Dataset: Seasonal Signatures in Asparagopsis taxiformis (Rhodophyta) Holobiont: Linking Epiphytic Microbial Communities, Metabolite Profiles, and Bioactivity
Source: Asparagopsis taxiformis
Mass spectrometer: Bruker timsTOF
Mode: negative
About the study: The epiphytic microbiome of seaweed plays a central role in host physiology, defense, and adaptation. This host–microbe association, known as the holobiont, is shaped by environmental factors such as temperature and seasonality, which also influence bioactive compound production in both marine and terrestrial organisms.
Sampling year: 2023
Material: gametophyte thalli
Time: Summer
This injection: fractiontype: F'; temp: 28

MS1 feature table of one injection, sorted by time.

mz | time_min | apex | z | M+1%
698.4990 | 6.58 | 2.0e3 | - | -
294.9044 | 6.59 | 4.6e3 | - | -
138.9405 | 6.59 | 1.3e3 | - | -
724.5129 | 6.61 | 2.5e3 | - | -
124.9248 | 6.61 | 1.2e3 | - | -
722.5131 | 6.63 | 2.4e3 | - | -
726.5111 | 6.63 | 2.3e3 | - | -
385.1663 | 6.63 | 1.6e3 | - | -
425.1589 | 6.65 | 4.8e3 | - | -
431.1718 | 6.65 | 4.0e3 | - | -
145.0507 | 6.65 | 3.4e3 | - | -
297.1538 | 6.65 | 3.3e3 | - | -
456.6943 | 6.65 | 3.2e3 | - | -
465.0923 | 6.65 | 2.4e3 | - | -
467.0908 | 6.65 | 2.4e3 | - | -
822.3979 | 6.65 | 2.4e3 | - | -
513.0783 | 6.65 | 2.3e3 | - | -
115.0402 | 6.65 | 2.2e3 | - | -
824.3951 | 6.65 | 2.1e3 | - | -
371.0732 | 6.65 | 1.9e3 | - | -
826.3937 | 6.65 | 1.5e3 | - | -
121.0294 | 6.67 | 1.6e3 | - | -
608.5073 | 6.67 | 1.2e3 | - | -
226.8351 | 6.69 | 4.5e3 | - | -
708.5185 | 6.69 | 3.3e3 | - | -
396.6722 | 6.69 | 3.3e3 | - | -
484.5900 | 6.69 | 3.1e3 | - | -
404.6641 | 6.69 | 3.1e3 | - | -
684.5118 | 6.69 | 3.0e3 | - | -
716.5102 | 6.69 | 3.0e3 | - | -
824.3307 | 6.69 | 1.7e3 | - | -
230.8312 | 6.71 | 4.4e3 | - | -
478.5967 | 6.71 | 3.4e3 | - | -
602.5776 | 6.71 | 1.5e3 | - | -
716.4670 | 6.73 | 2.7e3 | - | -
718.4617 | 6.73 | 2.2e3 | - | -
592.5918 | 6.73 | 1.9e3 | - | -
714.4667 | 6.73 | 1.9e3 | - | -
680.5048 | 6.73 | 1.8e3 | - | -
162.9603 | 6.73 | 1.7e3 | - | -
